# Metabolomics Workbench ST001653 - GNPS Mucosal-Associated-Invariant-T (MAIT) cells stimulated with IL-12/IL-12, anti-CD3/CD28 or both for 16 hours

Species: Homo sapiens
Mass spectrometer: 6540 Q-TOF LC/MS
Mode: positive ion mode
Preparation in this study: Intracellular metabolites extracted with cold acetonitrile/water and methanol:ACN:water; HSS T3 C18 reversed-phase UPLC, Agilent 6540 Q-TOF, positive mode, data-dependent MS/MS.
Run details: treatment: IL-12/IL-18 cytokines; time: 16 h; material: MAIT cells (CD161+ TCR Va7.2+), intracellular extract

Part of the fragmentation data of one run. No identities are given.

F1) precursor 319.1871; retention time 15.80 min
62.9278	213
91.0542	999
91.0953	54
113.9708	51
177.1284	92
230.0934	50
256.8851	80
260.9153	156
261.1476	70
263.1584	149
284.8771	666
284.9463	31
289.1376	112
319.1843	427

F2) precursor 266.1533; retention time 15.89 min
79.0545	410
81.0542	418
95.0869	193
107.0834	362
109.0990	90
125.8518	104
133.0974	232
139.0420	476
153.0510	361
170.8820	36
175.9457	39
206.9583	575
206.9742	190
207.0183	23
208.0876	203
223.1285	150
250.1771	999
252.0473	25
252.1734	248
257.9121	158

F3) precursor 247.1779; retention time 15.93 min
69.0227	236
76.0212	217
98.9736	879
99.0041	48
113.0581	999
113.0917	56
113.1198	68
127.8816	89
180.8899	437
180.9494	48
181.1372	157
187.0975	284
225.2247	61

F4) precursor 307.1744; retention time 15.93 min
66.9865	119
81.0343	331
81.0718	65
92.0578	317
92.1049	28
109.1342	32
139.0364	162
160.1306	999
162.9491	293
162.9847	23
183.8757	47
188.2247	52
193.0241	113
207.0309	495
207.0894	30
219.1747	209
221.0497	159
247.1298	462
251.1261	258
269.9280	57
273.2600	418
273.3185	25
291.2016	62

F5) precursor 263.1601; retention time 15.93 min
91.9881	30
107.0857	502
156.9637	349
156.9781	155
176.8221	30
177.9840	231
177.9991	101
178.1100	56
245.0760	999
245.1551	42
250.8611	225
250.8949	31

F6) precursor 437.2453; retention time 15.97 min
68.0212	365
89.0600	639
90.9747	382
127.0389	448
152.9464	190
156.0697	329
181.0816	393
205.0831	515
217.9314	325
244.8514	221
246.8612	530
256.9340	485
257.9682	128
258.2700	139
266.1680	379
270.2741	440
287.1602	445
289.1669	148
289.9069	261
307.1855	392
307.8593	289
315.3052	384
316.1235	133
320.2963	182
322.1708	443
323.8824	192
331.8437	451
340.8239	555
348.8794	290
369.9635	252
370.8701	438
371.1298	280
371.1634	426
377.1512	238
395.3624	151
437.2516	999

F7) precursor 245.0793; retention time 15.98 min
71.0458	277
72.0292	298
98.0673	999
130.0651	282
136.9203	726
141.0885	767
170.0945	829
204.8880	476
218.9994	368
242.0132	616

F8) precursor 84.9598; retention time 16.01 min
80.3928	999

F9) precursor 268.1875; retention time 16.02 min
80.9478	999
82.9506	203
82.9684	33
83.0854	787
151.0207	129
153.0922	238
153.1142	61
173.1272	87
173.1411	29
179.1012	406
185.0253	173
195.0295	262
195.0720	22
209.8214	221
254.1702	142
254.1997	43
262.7170	55
262.7339	31

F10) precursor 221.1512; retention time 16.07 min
80.9482	999
80.9897	67
84.9593	230
97.9442	353
97.9678	69
101.9835	387
108.0781	369
114.0844	67
114.8959	128
133.9077	265
141.9344	477
141.9808	36
143.1595	713
162.1286	113
166.9639	663
167.0066	93
204.1378	521
206.1221	161

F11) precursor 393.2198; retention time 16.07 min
80.0201	109
81.0322	238
97.0637	45
104.8689	24
111.0797	103
129.9881	54
157.9732	17
177.0878	43
208.0999	108
225.0214	85
231.0020	18
245.1733	42
257.0978	24
275.1225	101
275.1591	100
278.1398	40
278.1561	22
289.8801	47
295.1099	85
317.1324	97
325.0922	54
346.7860	65
348.3825	74
349.1408	55
357.1624	50
393.2208	999

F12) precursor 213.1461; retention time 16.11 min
71.0845	246
81.0710	515
81.1088	23
82.9442	117
84.9582	472
107.0845	267
124.9645	562
124.9868	83
134.0759	999
134.1257	88
138.9668	282
140.9144	500
189.1286	545
189.2080	23
189.2176	23

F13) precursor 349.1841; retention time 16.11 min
97.1196	13
117.0652	37
121.0587	33
141.0881	57
143.0777	49
179.9866	12
181.0789	46
193.0837	81
202.8895	16
204.7883	28
246.9465	70
246.9735	14
249.1162	42
251.1217	52
251.1772	43
251.9439	28
259.0908	32
260.9101	32
272.2003	66
276.8319	160
276.9037	12
283.7905	16
285.9184	31
293.1331	119
315.1889	74
317.1708	15
321.1682	51
334.8019	70
349.1835	999

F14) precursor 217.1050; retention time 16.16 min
79.0551	625
79.0918	49
80.9478	619
80.9991	21
114.0138	26
176.0142	224
217.1040	999

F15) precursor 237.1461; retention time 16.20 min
69.0330	309
69.0538	40
80.9460	181
80.9585	33
89.0589	326
147.9887	156
155.0831	999
155.1356	99
157.9568	90
158.9654	241
194.8640	593
224.1530	154

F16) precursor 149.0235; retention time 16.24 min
64.9345	189
65.0408	731
79.0136	611
79.0376	77
79.0523	290
80.0471	413
80.0719	36
93.0327	526
104.0083	368
104.0375	76
110.0067	264
116.9317	562
116.9787	50
120.0796	389
121.0254	724
121.0584	70
134.0990	562
135.1028	999
135.1588	27
136.1037	721
136.1153	321
136.1430	60
136.1590	56
149.0206	893

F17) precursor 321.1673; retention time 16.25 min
93.0292	536
104.0686	757
104.0876	156
111.0832	732
140.9155	587
145.0189	169
173.1497	94
189.8362	244
194.9200	817
207.1083	206
207.1335	174
213.2370	400
219.9254	999
219.9502	242
227.1415	176
233.0651	460
233.1128	972
233.1589	70
246.8867	86
253.1118	406
254.0636	413
262.8616	961
262.9530	66
276.8885	786
277.0616	356
303.2550	550
304.1958	402

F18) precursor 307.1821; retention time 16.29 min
84.9601	999
84.9988	41
90.9771	165
90.9871	64
108.0682	671
124.1115	923
124.1408	76
124.1597	35
189.0202	411
193.0813	575
216.1733	253
221.8930	255
222.0279	193
222.9138	163
233.8019	160
266.1567	64
266.7474	77
274.0609	87
291.0527	676
291.0939	93

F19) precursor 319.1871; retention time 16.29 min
80.9485	209
80.9745	30
84.9572	148
88.0729	277
88.0995	17
106.0655	52
117.9867	327
118.0309	17
159.1076	13
164.9315	148
189.0406	197
194.1635	29
219.1703	45
221.1635	286
247.0785	101
257.1381	35
257.1695	141
257.2309	12
258.0462	32
262.1083	37
275.1600	122
286.1451	200
286.2727	343
286.8303	34
286.8458	31
289.1432	289
319.1890	999

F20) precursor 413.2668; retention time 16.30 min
74.0935	567
119.9894	140
133.0231	587
133.0593	47
140.9095	209
165.0799	230
212.2006	461
212.2328	79
221.1267	188
223.1269	489
254.1434	279
254.1602	110
256.0586	258
271.9374	141
273.0168	434
275.1713	679
275.2035	100
279.8833	117
279.9550	63
280.8878	127
282.0642	89
283.8465	999
283.8922	115
295.2225	444
301.1377	634
302.1460	196
303.0235	166
303.1398	161
323.8665	462
323.9409	31
334.3547	37
366.8008	431
368.3296	905
398.3312	249
398.9478	120
413.2633	567

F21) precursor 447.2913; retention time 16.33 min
90.9773	181
107.0443	143
124.9879	132
127.0390	314
129.9848	32
158.9640	66
168.9184	36
235.0913	45
265.0839	98
265.1390	79
274.1104	39
291.1921	49
311.1441	52
330.2985	193
330.7320	29
333.1635	102
350.1040	62
350.2283	106
372.0684	44
386.2389	81
391.0972	89
393.1708	110
418.8643	55
430.2564	50
439.6841	59
445.2948	45
447.2903	999

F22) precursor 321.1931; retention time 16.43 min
80.9459	416
80.9647	116
110.1023	984
145.0152	999
159.0786	424
178.1481	137
209.2033	418
216.8689	106
218.1112	183
222.1548	181
233.0688	336
233.0848	189
245.8267	53
277.2056	507
286.8110	453
286.8478	88
286.8855	120
299.0467	126

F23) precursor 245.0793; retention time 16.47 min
106.0861	630
106.1243	51
115.0876	999
152.0870	146
222.0843	567
222.1522	51

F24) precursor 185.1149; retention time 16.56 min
74.0941	563
79.0045	81
83.0843	418
84.9577	351
85.0502	48
88.0745	408
93.0557	999
93.0798	148
93.0959	138
93.1079	44
96.9620	626
97.9674	566
97.9965	70
98.9622	860
99.0036	55
99.9685	421
100.0320	41
100.9556	227
101.0710	27
101.9684	77
121.1021	588
121.1575	31
130.1572	850

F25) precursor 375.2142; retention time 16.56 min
98.9978	21
123.0265	10
149.0145	319
149.0856	13
156.1906	44
179.0593	50
184.8891	135
197.0780	34
218.9919	174
219.0467	13
220.9780	32
232.0979	51
256.1624	18
283.1286	58
283.2867	15
289.9896	40
290.0074	13
301.1815	94
304.0152	200
304.0975	13
306.8157	97
306.8465	21
335.1159	167
335.1943	24
337.1611	21
341.1384	31
345.2068	206
372.9094	24
375.2143	999

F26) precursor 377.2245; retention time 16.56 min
87.0425	715
90.9771	693
97.0245	250
142.0037	517
142.0347	56
142.9452	276
148.9250	846
163.9722	108
184.8885	999
184.9445	79
186.9101	380
196.8792	179
216.1462	571
221.1173	318
222.1407	138
222.2456	98
230.0786	562
230.1254	67
233.0428	850
233.1007	61
249.7585	265
292.6939	144
305.1324	856
305.1844	61
312.1768	177
321.1212	691
340.4191	98
345.1603	122
346.1883	56
347.0433	88
347.2165	598
347.2658	74
359.2052	356
359.2821	85
361.2330	499

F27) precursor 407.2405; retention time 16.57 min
60.0800	527
80.9466	94
90.9739	400
123.1153	440
123.1461	61
137.0574	246
164.0788	194
179.1014	104
181.0777	58
199.1462	219
229.0777	458
232.8724	128
233.1191	279
240.8902	55
247.2251	50
252.1263	361
252.1844	43
265.0635	304
278.8882	134
281.0856	285
294.1887	88
317.2013	58
318.1743	58
325.6834	44
349.1664	281
364.1962	107
377.2334	345
389.1957	78
407.2405	999

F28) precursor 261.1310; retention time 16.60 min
67.0536	65
90.9748	43
102.0450	14
151.9181	91
159.1167	7
172.9359	81
177.0906	8
186.8994	61
203.1086	167
203.1571	20
203.1830	10
207.0972	141
220.9329	100
220.9746	13
220.9974	7
222.9772	71
223.0050	31
246.1821	136
246.2523	10
261.1303	999

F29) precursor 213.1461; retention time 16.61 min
86.0591	517
86.0896	34
86.9520	999
109.1025	382
154.0244	287
157.1571	56
158.1212	408
158.1584	36
171.0899	454
174.1812	131
185.9543	267
189.0540	218
207.2347	453

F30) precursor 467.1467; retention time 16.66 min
123.0397	714
124.0438	186
133.0661	232
135.0009	694
135.0452	66
139.0127	206
165.0885	232
177.1091	316
224.1691	201
233.0126	999
250.7987	175
256.0669	433
265.9623	761
277.1045	399
280.1235	711
288.7647	153
319.1125	608
320.1187	251
323.8128	69
326.2169	448
332.9149	555
335.9948	66
341.0199	301
354.8186	77
366.1555	163
380.8367	92
409.4940	108
423.4424	99
467.1414	899

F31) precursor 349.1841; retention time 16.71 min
85.0659	211
112.1208	234
187.0969	164
205.1195	117
247.0902	233
247.1212	122
247.1595	20
248.0979	188
291.1902	256
294.1743	83
296.1149	86
296.1478	29
298.1921	18
301.2894	117
303.0747	121
303.1094	41
303.1718	137
313.2473	62
313.3214	10
317.1775	201
318.0999	36
319.1530	384
319.1887	91
319.2487	15
319.6529	24
320.3578	34
337.3890	41
349.1826	999

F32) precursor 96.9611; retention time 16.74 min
62.9615	999

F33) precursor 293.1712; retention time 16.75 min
69.0351	685
69.0585	56
71.0693	65
85.1013	768
90.9764	801
114.0513	84
137.0947	221
143.9593	179
146.9339	942
146.9864	45
175.8806	579
175.9182	46
188.1600	300
206.0494	41
211.2191	150
219.1007	999
219.1681	41
219.1857	30
253.1075	225
261.1687	180
264.1590	331
275.0850	302

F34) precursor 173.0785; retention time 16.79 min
67.0526	248
67.0623	123
96.9605	899
97.0168	39
105.0326	158
107.9672	480
132.0455	226
146.0834	999
146.1114	124
146.1523	21
160.0969	521
160.1318	61

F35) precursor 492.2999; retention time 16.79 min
90.9759	184
99.0454	121
99.9201	31
123.1176	100
150.0103	93
192.0419	19
221.1137	90
221.1374	23
227.0137	36
288.0812	102
288.9266	293
289.0247	42
305.7901	46
309.3619	23
332.2182	56
333.0561	61
362.8627	51
365.1627	104
391.0928	26
403.7796	104
423.2419	121
423.2842	23
424.2426	134
424.2947	101
424.4534	22
425.2482	77
432.0264	47
432.8507	26
439.6990	63
443.1998	81
448.2411	38
451.4649	30
476.0478	23
492.2975	999

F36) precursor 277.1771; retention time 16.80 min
69.0671	310
69.0907	46
81.0680	119
84.0787	349
84.0965	70
98.9737	329
99.0208	11
189.0433	167
189.0813	15
189.0980	14
199.9768	162
200.0223	11
230.9535	154
233.1538	12
243.1541	18
260.1134	305
260.1702	21
260.7133	24
271.8800	32
277.1750	999

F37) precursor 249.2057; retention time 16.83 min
82.9457	54
98.0279	77
99.1045	67
106.0449	22
127.0070	500
137.0974	999
137.1488	52
145.9759	291
146.0041	30
151.0893	103
185.0951	279
190.9854	152
193.0830	433
204.1732	566
204.2345	27

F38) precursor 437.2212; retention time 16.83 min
109.0262	226
127.0336	213
166.9898	129
177.1078	187
180.0979	65
213.2385	82
247.1131	199
257.9655	177
300.8188	177
309.8027	105
324.8705	107
325.0879	102
325.8250	241
330.2087	213
335.3542	64
337.1264	410
349.1943	79
351.8365	98
352.1495	999
352.9944	150
353.1505	220
354.1528	183
355.8044	92
361.4086	58
363.0539	266
377.1864	107
381.1501	670
381.7206	91
382.0606	55
382.1551	80
395.2043	207
398.6882	113

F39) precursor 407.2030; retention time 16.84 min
80.9468	854
84.0744	88
90.9753	999
101.0584	359
138.0672	504
145.0994	181
155.9913	72
167.0618	350
194.2481	241
200.0755	376
205.1163	422
217.0629	169
223.1014	314
230.9310	274
264.7554	189
270.2773	110
278.1096	110
305.2232	210
306.2375	207
307.1463	263
319.1864	235
331.3778	115
335.1535	330
335.1796	233
335.2051	77
341.1325	226
350.2810	634
350.3364	66
351.0921	173
359.7439	66
362.7337	174
375.2153	110
377.2306	122
391.2469	389
407.1999	564

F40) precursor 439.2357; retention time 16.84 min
67.0148	240
79.0394	31
90.9746	209
98.9151	166
107.9688	87
213.0522	534
213.1105	38
227.0535	36
236.9108	91
252.1278	127
258.1343	27
266.1049	194
267.1188	244
277.1394	159
290.7959	33
295.1077	157
295.1493	49
311.1101	72
319.8618	309
321.2053	142
323.0720	86
335.1077	169
342.7338	43
372.1758	37
373.1443	309
373.1828	49
385.7330	94
395.1830	86
400.3419	53
405.1585	69
421.2078	196
423.7646	35
429.3326	38
439.2364	999
